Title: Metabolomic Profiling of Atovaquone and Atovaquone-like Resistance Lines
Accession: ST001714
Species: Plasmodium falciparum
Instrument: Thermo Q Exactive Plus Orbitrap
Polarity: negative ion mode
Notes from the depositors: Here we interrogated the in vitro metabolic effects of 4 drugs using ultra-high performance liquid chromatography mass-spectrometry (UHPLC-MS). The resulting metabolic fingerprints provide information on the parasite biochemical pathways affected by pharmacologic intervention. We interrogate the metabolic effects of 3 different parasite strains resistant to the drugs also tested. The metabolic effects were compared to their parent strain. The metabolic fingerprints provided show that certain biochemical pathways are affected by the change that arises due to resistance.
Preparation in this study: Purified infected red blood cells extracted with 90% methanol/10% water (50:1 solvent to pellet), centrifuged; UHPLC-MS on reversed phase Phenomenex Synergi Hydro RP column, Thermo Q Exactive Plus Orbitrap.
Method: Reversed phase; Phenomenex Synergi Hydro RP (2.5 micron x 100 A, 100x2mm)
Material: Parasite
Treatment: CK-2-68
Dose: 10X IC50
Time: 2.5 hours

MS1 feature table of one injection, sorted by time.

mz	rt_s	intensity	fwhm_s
568.507	1244	1.6e5	25
342.266	1244	1.4e5	8
378.338	1244	1.2e5	7
405.290	1244	1.1e5	11
443.386	1245	6.6e5	6
250.145	1245	4.3e5	5
324.255	1245	1.4e5	7
413.303	1245	3.0e5	8
483.381	1246	1.8e5	8
293.179	1248	6.3e5	5
400.307	1248	3.4e5	7
510.392	1248	9.6e4	6
388.268	1249	5.2e5	6
596.574	1249	4.9e5	7
567.486	1249	4.5e5	5
428.350	1249	4.0e5	7
365.243	1249	3.7e5	6
512.444	1249	3.1e5	16
344.260	1249	2.4e5	5
429.370	1249	2.1e5	7
354.266	1249	1.8e5	11
433.357	1249	9.9e4	8
539.480	1249	9.2e4	5
325.185	1250	5.9e5	8
457.402	1250	4.1e5	8
317.251	1250	2.7e5	10
337.237	1250	1.2e5	12
397.380	1250	1.2e5	10
442.366	1250	9.4e4	6
344.281	1250	9.2e4	9
568.470	1251	2.7e5	5
481.402	1251	2.5e5	8
330.229	1251	9.5e4	7
355.297	1253	2.6e5	12
653.302	1254	5.1e5	6
397.308	1254	4.5e5	8
270.208	1254	2.0e5	6
337.287	1255	1.2e5	11
457.366	1255	1.1e5	23
415.355	1256	4.6e5	7
519.400	1256	4.4e5	6
475.393	1256	3.6e5	6
484.376	1256	1.2e5	7
495.379	1256	1.1e5	7
518.403	1257	2.3e5	6
369.277	1258	1.6e5	9
261.188	1258	1.0e5	5
281.174	1258	1.0e5	6
271.228	1258	1.1e5	7
442.083	1259	1.7e5	6
844.949	1260	1.7e5	7
493.329	1261	1.2e5	6
443.386	1262	4.9e5	6
378.248	1262	3.2e5	6
334.241	1262	2.6e5	5
299.234	1262	2.1e5	6
433.309	1262	2.0e5	6
377.252	1262	1.5e5	6
477.317	1262	1.3e5	6
510.428	1262	1.1e5	6
469.366	1263	2.1e5	14
432.385	1264	1.1e5	7
339.302	1265	1.2e5	7
531.455	1265	1.6e5	10
337.206	1266	3.6e5	6
297.244	1266	2.8e5	9
672.189	1266	2.0e5	15
835.535	1266	2.0e5	54
644.194	1266	1.3e5	12
575.462	1266	1.2e5	12
371.328	1266	9.4e4	16
632.174	1267	7.2e5	12
475.393	1269	5.3e5	8
810.530	1269	4.5e5	84
307.195	1269	1.9e5	6
634.170	1269	1.7e5	16
269.212	1269	1.5e5	6
474.397	1269	1.4e5	7
509.363	1269	1.1e5	6
836.542	1269	1.0e5	59
668.172	1269	9.5e4	16
747.519	1269	6.1e5	49
519.400	1269	4.7e5	7
339.200	1269	3.8e5	6
518.403	1269	2.5e5	7
487.262	1269	1.1e5	5
479.384	1269	1.0e5	8
495.379	1269	9.8e4	8
526.459	1271	7.4e5	11
489.278	1271	9.2e4	6
528.475	1271	1.2e5	12
522.284	1272	1.4e5	6
626.385	1272	1.1e5	9
299.259	1273	2.5e5	9
554.455	1273	1.5e5	6
483.274	1274	1.9e5	6
391.274	1274	1.5e5	10
345.282	1274	1.8e5	15
415.318	1275	2.9e5	12
381.232	1275	1.8e5	6
342.265	1277	1.0e5	6
532.419	1280	7.4e5	7
254.249	1280	6.0e5	7
488.412	1280	4.6e5	7
509.394	1280	3.7e5	7
855.789	1280	2.7e5	5
493.400	1280	2.2e5	7
523.379	1280	2.1e5	7
877.771	1280	1.0e5	5
531.423	1280	9.4e4	7
271.228	1281	1.6e5	7
485.433	1281	1.2e5	20
284.223	1283	7.2e5	6
346.241	1283	9.8e4	6
522.284	1284	1.3e5	6
286.239	1284	1.3e5	11
354.266	1286	2.8e5	9
428.313	1286	1.1e5	7
475.393	1287	6.9e5	6
495.379	1287	2.0e5	6
474.397	1287	1.7e5	6
455.423	1287	1.5e5	6
479.385	1287	1.0e5	7
518.404	1288	4.3e5	7
483.381	1288	3.5e5	6
272.223	1288	1.8e5	6
596.574	1288	1.3e5	10
413.304	1289	2.6e5	7
281.249	1290	3.9e5	10
385.344	1291	3.4e5	7
469.402	1293	4.1e5	7
382.297	1293	1.9e5	7
395.365	1295	1.9e5	7
471.381	1295	2.8e5	9
484.376	1295	1.4e5	9
429.370	1295	1.4e5	10
339.302	1295	1.2e5	9
411.324	1296	9.6e4	8
415.355	1301	4.6e5	13
758.499	1301	1.2e5	37
547.430	1301	1.0e5	8
254.249	1302	5.5e5	6
488.412	1302	4.0e5	6
509.394	1302	3.7e5	8
855.789	1302	2.3e5	4
523.379	1302	1.8e5	8
493.400	1302	1.5e5	8
877.771	1302	1.4e5	4
531.423	1302	1.1e5	8
355.297	1304	2.8e5	8
568.506	1304	2.0e5	15
327.255	1304	9.2e4	17
455.422	1305	1.1e5	7
457.402	1308	4.6e5	8
469.402	1309	2.0e5	8
455.386	1310	2.4e5	12
441.371	1310	1.7e5	9
526.459	1311	2.8e5	8
579.307	1314	1.2e5	7
555.286	1314	1.1e5	7
318.244	1315	1.5e5	7
340.250	1315	1.0e5	7
387.324	1316	1.4e5	13
469.439	1317	1.3e5	7
395.365	1317	1.3e5	9
599.321	1320	2.1e5	6
299.202	1321	1.4e5	7
443.386	1321	1.2e5	10
289.219	1323	1.5e5	6
462.335	1325	9.5e4	7
357.313	1325	1.8e5	12
411.360	1325	1.2e5	10
511.305	1326	2.4e5	6
469.402	1327	1.8e5	8
528.475	1328	1.6e5	9
337.287	1328	1.0e5	16
743.488	1330	1.7e5	23
695.313	1334	7.4e5	7
269.249	1334	1.0e5	10
526.460	1335	2.5e5	8
341.318	1344	6.8e5	7
387.324	1344	1.4e5	8
402.342	1345	2.7e5	8
